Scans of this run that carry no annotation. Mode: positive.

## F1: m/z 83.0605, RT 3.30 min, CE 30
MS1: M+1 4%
TALL [over 20%]: 83.061. SHORT [up to 5%]: 56.050.

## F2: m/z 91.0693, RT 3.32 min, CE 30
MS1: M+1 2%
TALL [over 20%]: 91.069. SHORT [up to 5%]: 65.039.

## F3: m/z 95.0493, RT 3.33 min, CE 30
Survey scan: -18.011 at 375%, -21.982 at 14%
TALL [over 20%]: 67.054; 95.049.

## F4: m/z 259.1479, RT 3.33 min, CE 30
TALL [over 20%]: 54.996; 150.890; 196.244; 214.108.

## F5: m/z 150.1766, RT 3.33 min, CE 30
TALL [over 20%]: 91.069. MEDIUM [5 to 20%]: 60.081.

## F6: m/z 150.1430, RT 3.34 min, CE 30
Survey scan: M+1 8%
TALL [over 20%]: 91.069; 150.143. MEDIUM [5 to 20%]: 60.081.

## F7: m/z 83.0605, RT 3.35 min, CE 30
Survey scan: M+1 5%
TALL [over 20%]: 83.061. SHORT [up to 5%]: 56.050.

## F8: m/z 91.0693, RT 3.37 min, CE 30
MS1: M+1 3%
TALL [over 20%]: 91.069.

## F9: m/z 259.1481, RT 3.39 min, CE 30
TALL [over 20%]: 76.070; 140.835; 259.145.

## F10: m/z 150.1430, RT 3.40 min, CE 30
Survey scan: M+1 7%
TALL [over 20%]: 91.069; 150.143. MEDIUM [5 to 20%]: 60.081.

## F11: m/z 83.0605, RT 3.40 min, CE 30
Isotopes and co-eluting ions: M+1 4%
TALL [over 20%]: 83.061. SHORT [up to 5%]: 56.050.

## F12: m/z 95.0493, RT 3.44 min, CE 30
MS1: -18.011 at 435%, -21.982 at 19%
TALL [over 20%]: 67.054; 95.049.

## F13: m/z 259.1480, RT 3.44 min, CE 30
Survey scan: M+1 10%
TALL [over 20%]: 58.800; 60.795; 81.568; 96.292; 100.076; 141.054; 208.739; 220.378; 224.309; 259.147.

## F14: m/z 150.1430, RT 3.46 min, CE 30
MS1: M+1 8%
TALL [over 20%]: 91.069; 150.143. MEDIUM [5 to 20%]: 60.081.

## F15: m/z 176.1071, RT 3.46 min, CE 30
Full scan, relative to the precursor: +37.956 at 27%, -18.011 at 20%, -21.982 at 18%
TALL [over 20%]: 176.107. SHORT [up to 5%]: 75.917; 164.968.

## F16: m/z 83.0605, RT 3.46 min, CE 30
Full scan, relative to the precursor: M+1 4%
TALL [over 20%]: 83.060. SHORT [up to 5%]: 56.050.

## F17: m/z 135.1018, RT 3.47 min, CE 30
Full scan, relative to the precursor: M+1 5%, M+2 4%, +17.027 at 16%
TALL [over 20%]: 68.905; 73.065; 93.870.

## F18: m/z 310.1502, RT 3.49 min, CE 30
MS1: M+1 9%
TALL [over 20%]: 50.096; 51.521; 52.823; 112.800; 158.902; 201.448; 246.974.

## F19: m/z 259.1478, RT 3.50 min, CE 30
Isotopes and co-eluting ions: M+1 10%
TALL [over 20%]: 86.097; 146.118. MEDIUM [5 to 20%]: 230.143.

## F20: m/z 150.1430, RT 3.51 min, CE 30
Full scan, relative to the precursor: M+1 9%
TALL [over 20%]: 91.069; 150.143. MEDIUM [5 to 20%]: 60.081.

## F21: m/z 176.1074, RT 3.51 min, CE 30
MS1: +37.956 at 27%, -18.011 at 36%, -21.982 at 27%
TALL [over 20%]: 176.107. SHORT [up to 5%]: 120.081.

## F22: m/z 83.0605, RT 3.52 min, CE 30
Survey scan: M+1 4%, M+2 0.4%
TALL [over 20%]: 83.061. SHORT [up to 5%]: 56.050.

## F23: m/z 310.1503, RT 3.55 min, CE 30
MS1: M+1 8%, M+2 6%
TALL [over 20%]: 65.881; 69.070; 97.101.

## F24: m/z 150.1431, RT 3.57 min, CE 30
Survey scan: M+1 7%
TALL [over 20%]: 91.069; 150.143. MEDIUM [5 to 20%]: 60.081.

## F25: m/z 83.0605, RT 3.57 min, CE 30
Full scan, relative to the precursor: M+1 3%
TALL [over 20%]: 83.061. SHORT [up to 5%]: 56.050.

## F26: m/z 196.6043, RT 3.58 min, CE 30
TALL [over 20%]: 81.070; 84.044; 95.086.

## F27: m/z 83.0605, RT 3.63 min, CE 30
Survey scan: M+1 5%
TALL [over 20%]: 83.061. SHORT [up to 5%]: 56.050.

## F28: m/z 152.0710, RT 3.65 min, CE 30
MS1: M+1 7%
TALL [over 20%]: 152.071. SHORT [up to 5%]: 110.060.

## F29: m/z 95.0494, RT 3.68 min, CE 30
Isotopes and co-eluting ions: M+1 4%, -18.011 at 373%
TALL [over 20%]: 67.054; 95.049.

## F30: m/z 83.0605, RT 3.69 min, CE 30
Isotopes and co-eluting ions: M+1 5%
TALL [over 20%]: 83.061. SHORT [up to 5%]: 56.050.

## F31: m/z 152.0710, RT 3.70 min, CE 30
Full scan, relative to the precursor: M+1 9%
TALL [over 20%]: 152.071. SHORT [up to 5%]: 110.060.

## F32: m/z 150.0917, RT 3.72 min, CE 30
TALL [over 20%]: 150.092. MEDIUM [5 to 20%]: 91.069; 107.073. SHORT [up to 5%]: 60.081.

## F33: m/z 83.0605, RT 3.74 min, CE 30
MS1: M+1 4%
TALL [over 20%]: 83.061. SHORT [up to 5%]: 56.050.

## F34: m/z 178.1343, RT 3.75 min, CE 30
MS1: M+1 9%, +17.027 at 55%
TALL [over 20%]: 178.135. SHORT [up to 5%]: 58.066; 88.022; 93.973; 119.050.

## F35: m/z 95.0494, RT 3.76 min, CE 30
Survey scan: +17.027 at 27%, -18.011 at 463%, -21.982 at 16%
TALL [over 20%]: 67.055; 95.050.

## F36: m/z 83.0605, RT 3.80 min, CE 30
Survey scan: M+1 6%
TALL [over 20%]: 83.061. SHORT [up to 5%]: 56.050.

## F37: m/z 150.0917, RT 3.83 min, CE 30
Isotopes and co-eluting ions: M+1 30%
TALL [over 20%]: 150.092. MEDIUM [5 to 20%]: 107.073. SHORT [up to 5%]: 91.069.

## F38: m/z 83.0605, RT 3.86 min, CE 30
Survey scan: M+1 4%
TALL [over 20%]: 83.060. SHORT [up to 5%]: 56.050.

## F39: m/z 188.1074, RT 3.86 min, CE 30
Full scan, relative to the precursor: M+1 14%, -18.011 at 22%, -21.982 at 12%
TALL [over 20%]: 188.107. SHORT [up to 5%]: 188.148.

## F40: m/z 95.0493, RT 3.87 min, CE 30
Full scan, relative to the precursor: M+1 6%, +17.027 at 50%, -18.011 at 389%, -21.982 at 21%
TALL [over 20%]: 67.055; 95.049.

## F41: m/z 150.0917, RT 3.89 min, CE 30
TALL [over 20%]: 150.092. MEDIUM [5 to 20%]: 91.069; 107.073.

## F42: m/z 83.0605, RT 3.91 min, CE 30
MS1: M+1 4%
TALL [over 20%]: 83.061. SHORT [up to 5%]: 56.050.

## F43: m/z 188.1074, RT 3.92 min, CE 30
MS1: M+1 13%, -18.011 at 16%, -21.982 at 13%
TALL [over 20%]: 188.107. SHORT [up to 5%]: 188.147.

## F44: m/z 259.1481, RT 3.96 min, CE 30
TALL [over 20%]: 53.782; 58.273; 80.686; 106.560; 201.173; 245.941.

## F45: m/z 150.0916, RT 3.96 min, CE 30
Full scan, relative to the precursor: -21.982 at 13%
TALL [over 20%]: 91.069; 150.092. MEDIUM [5 to 20%]: 107.073. SHORT [up to 5%]: 60.081; 118.139; 121.118.

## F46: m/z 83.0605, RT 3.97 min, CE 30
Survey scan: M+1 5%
TALL [over 20%]: 83.061. SHORT [up to 5%]: 56.050.

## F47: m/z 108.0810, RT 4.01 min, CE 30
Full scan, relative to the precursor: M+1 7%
TALL [over 20%]: 80.050; 108.081.

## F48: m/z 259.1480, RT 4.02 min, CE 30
TALL [over 20%]: 62.952; 72.024; 224.110.

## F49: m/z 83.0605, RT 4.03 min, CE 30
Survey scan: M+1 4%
TALL [over 20%]: 83.061. SHORT [up to 5%]: 56.050.

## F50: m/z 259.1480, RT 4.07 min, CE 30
TALL [over 20%]: 189.448; 196.281; 224.528; 259.145.

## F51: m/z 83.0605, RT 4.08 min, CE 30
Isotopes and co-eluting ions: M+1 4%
TALL [over 20%]: 83.060. SHORT [up to 5%]: 56.050.

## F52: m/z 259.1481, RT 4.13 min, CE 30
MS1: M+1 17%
TALL [over 20%]: 52.991; 79.096; 120.833; 259.145.

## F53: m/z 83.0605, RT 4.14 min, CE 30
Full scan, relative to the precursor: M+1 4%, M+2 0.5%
TALL [over 20%]: 83.061. SHORT [up to 5%]: 56.050.

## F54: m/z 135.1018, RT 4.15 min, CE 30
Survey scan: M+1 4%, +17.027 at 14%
TALL [over 20%]: 55.548; 63.262; 65.960; 67.276; 71.799; 95.677.

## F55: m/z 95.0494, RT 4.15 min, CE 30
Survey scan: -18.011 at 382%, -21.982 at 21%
TALL [over 20%]: 67.054; 95.049.

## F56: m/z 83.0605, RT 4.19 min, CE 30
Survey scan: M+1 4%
TALL [over 20%]: 83.061. SHORT [up to 5%]: 56.050.

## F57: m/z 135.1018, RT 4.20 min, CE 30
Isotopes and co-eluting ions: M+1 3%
TALL [over 20%]: 50.652; 51.850; 66.142; 73.065; 95.681; 112.573; 116.342.

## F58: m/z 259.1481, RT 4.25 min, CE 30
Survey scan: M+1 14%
TALL [over 20%]: 66.822; 117.334; 125.210; 162.761; 259.148.

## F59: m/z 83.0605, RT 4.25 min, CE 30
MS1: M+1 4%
TALL [over 20%]: 83.061. SHORT [up to 5%]: 56.050.

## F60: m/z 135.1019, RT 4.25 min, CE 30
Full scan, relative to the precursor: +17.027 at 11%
TALL [over 20%]: 65.148; 73.065; 74.140; 124.971.

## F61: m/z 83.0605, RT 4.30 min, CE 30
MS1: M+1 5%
TALL [over 20%]: 83.061. SHORT [up to 5%]: 56.050.

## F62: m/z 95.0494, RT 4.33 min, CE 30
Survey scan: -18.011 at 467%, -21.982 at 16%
TALL [over 20%]: 95.050. MEDIUM [5 to 20%]: 67.055.

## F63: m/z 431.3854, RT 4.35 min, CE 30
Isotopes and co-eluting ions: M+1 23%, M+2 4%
TALL [over 20%]: 56.980; 81.070; 95.086; 109.102; 150.058; 173.132; 175.149; 228.195; 356.271.

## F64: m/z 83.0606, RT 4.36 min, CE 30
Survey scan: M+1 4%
TALL [over 20%]: 83.061. SHORT [up to 5%]: 56.050.

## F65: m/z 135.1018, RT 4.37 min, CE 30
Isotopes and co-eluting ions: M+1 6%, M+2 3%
TALL [over 20%]: 73.065; 107.061. MEDIUM [5 to 20%]: 85.863; 87.891.

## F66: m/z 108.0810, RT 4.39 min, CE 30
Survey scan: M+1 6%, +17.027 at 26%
TALL [over 20%]: 108.081. SHORT [up to 5%]: 67.055.

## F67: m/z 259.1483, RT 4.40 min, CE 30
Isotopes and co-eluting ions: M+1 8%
TALL [over 20%]: 160.077. MEDIUM [5 to 20%]: 55.839; 61.122; 63.602; 120.512.

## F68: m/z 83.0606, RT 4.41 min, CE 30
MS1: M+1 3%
TALL [over 20%]: 83.061. SHORT [up to 5%]: 56.050.

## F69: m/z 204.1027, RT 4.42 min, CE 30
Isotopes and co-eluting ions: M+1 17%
TALL [over 20%]: 204.103. SHORT [up to 5%]: 51.024.

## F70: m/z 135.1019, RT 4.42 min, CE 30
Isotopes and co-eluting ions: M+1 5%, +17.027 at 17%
TALL [over 20%]: 107.061. MEDIUM [5 to 20%]: 73.065. SHORT [up to 5%]: 58.006.

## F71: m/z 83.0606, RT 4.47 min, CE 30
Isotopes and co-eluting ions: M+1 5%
TALL [over 20%]: 83.061. SHORT [up to 5%]: 56.050.

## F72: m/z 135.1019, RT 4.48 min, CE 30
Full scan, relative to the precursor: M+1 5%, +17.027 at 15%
TALL [over 20%]: 73.065; 107.061. MEDIUM [5 to 20%]: 61.091; 99.875.

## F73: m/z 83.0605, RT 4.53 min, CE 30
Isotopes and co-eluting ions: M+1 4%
TALL [over 20%]: 83.060. SHORT [up to 5%]: 56.050.

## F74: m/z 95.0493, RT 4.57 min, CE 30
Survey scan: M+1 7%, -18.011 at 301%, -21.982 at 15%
TALL [over 20%]: 67.055; 95.049.

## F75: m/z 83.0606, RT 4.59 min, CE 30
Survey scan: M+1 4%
TALL [over 20%]: 83.061. SHORT [up to 5%]: 56.050.

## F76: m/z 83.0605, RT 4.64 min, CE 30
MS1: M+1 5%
TALL [over 20%]: 83.061. SHORT [up to 5%]: 56.050.

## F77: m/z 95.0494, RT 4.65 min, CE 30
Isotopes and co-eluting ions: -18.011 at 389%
TALL [over 20%]: 67.055; 95.049.

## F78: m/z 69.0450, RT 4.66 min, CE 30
TALL [over 20%]: 69.045.

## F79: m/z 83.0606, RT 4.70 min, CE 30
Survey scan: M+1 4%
TALL [over 20%]: 83.061. SHORT [up to 5%]: 56.050.

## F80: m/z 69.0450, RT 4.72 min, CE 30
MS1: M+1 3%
TALL [over 20%]: 69.045.

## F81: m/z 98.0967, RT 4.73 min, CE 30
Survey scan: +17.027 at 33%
TALL [over 20%]: 98.097. SHORT [up to 5%]: 70.065.

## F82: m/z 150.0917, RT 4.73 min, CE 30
TALL [over 20%]: 150.091. MEDIUM [5 to 20%]: 133.077. SHORT [up to 5%]: 91.070; 108.081.

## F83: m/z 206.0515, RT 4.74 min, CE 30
TALL [over 20%]: 164.041; 206.051. MEDIUM [5 to 20%]: 165.025. SHORT [up to 5%]: 163.033; 188.092.

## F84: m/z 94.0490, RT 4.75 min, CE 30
TALL [over 20%]: 53.039; 67.054; 79.042.

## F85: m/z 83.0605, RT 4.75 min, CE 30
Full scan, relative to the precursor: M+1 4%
TALL [over 20%]: 83.061. SHORT [up to 5%]: 56.050.

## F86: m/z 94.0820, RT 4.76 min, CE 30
TALL [over 20%]: 53.039; 67.054; 79.042.

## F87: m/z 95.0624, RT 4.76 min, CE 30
TALL [over 20%]: 68.058; 80.045.

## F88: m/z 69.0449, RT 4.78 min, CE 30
TALL [over 20%]: 69.045.

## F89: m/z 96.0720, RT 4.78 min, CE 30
TALL [over 20%]: 96.072. SHORT [up to 5%]: 81.049.

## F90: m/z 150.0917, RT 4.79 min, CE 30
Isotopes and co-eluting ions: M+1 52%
TALL [over 20%]: 150.092. SHORT [up to 5%]: 108.081; 133.076.

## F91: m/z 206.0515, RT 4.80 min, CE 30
TALL [over 20%]: 164.041; 206.051. MEDIUM [5 to 20%]: 165.024. SHORT [up to 5%]: 163.032.

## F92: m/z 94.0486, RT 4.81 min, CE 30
TALL [over 20%]: 53.039; 67.054; 79.042.

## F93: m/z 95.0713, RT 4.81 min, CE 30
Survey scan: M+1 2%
TALL [over 20%]: 95.069. SHORT [up to 5%]: 54.042; 68.058; 80.045.

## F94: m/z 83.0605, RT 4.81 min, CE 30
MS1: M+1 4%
TALL [over 20%]: 83.061. SHORT [up to 5%]: 56.050.

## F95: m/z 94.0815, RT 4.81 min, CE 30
TALL [over 20%]: 53.039; 67.054; 79.042.

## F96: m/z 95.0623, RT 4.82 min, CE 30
TALL [over 20%]: 68.058; 80.045.

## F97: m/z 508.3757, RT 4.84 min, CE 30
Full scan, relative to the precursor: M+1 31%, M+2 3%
TALL [over 20%]: 59.061.

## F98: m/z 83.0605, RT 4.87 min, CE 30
TALL [over 20%]: 83.061. SHORT [up to 5%]: 56.050.

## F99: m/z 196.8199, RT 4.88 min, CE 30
TALL [over 20%]: 67.054; 69.070; 81.070; 84.045; 95.086.

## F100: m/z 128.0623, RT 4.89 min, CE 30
TALL [over 20%]: 128.062. SHORT [up to 5%]: 62.094.

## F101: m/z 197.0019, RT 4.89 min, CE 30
TALL [over 20%]: 84.045.

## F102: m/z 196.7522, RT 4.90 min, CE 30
TALL [over 20%]: 81.070; 84.045; 95.086.

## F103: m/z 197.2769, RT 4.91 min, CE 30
TALL [over 20%]: 84.044; 155.086.

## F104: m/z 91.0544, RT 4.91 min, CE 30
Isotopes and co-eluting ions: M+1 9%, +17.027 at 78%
TALL [over 20%]: 91.054. MEDIUM [5 to 20%]: 65.039.

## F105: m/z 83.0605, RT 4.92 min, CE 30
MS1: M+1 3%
TALL [over 20%]: 83.061. SHORT [up to 5%]: 56.050.

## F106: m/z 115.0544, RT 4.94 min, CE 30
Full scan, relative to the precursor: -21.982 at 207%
TALL [over 20%]: 115.055. MEDIUM [5 to 20%]: 72.081. SHORT [up to 5%]: 75.090.

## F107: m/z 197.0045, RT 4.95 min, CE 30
TALL [over 20%]: 95.086; 151.039.

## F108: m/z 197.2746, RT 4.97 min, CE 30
TALL [over 20%]: 84.045; 96.089; 151.039.

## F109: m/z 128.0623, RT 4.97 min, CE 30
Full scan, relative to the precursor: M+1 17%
TALL [over 20%]: 128.062. SHORT [up to 5%]: 55.507; 57.197; 65.135; 70.618; 71.546; 77.342; 92.611; 101.563; 114.455.

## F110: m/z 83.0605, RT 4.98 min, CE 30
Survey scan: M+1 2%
TALL [over 20%]: 83.061. SHORT [up to 5%]: 56.050.

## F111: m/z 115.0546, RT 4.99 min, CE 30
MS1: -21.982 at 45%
TALL [over 20%]: 115.054. MEDIUM [5 to 20%]: 72.081. SHORT [up to 5%]: 54.172.

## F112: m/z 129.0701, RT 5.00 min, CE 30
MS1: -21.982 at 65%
TALL [over 20%]: 129.071. MEDIUM [5 to 20%]: 57.558; 85.359; 115.897; 118.698.

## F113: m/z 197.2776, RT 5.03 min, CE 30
TALL [over 20%]: 81.070; 82.073; 84.044; 95.086.

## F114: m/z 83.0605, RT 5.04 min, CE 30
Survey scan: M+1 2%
TALL [over 20%]: 83.061. SHORT [up to 5%]: 56.050.

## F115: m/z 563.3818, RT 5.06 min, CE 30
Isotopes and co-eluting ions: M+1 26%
TALL [over 20%]: 114.066.

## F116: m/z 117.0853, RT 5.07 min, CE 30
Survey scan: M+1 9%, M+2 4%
TALL [over 20%]: 117.085. MEDIUM [5 to 20%]: 89.090. SHORT [up to 5%]: 75.063; 107.101.

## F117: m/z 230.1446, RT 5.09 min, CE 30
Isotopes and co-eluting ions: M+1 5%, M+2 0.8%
TALL [over 20%]: 114.066; 117.085. SHORT [up to 5%]: 230.141.

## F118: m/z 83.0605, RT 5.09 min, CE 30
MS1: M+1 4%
TALL [over 20%]: 83.061. SHORT [up to 5%]: 56.050.

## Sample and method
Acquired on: Thermo Q Exactive Plus Orbitrap
Run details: run type: pooled QC; method: HILIC, positive mode; material: Jejunum
Study: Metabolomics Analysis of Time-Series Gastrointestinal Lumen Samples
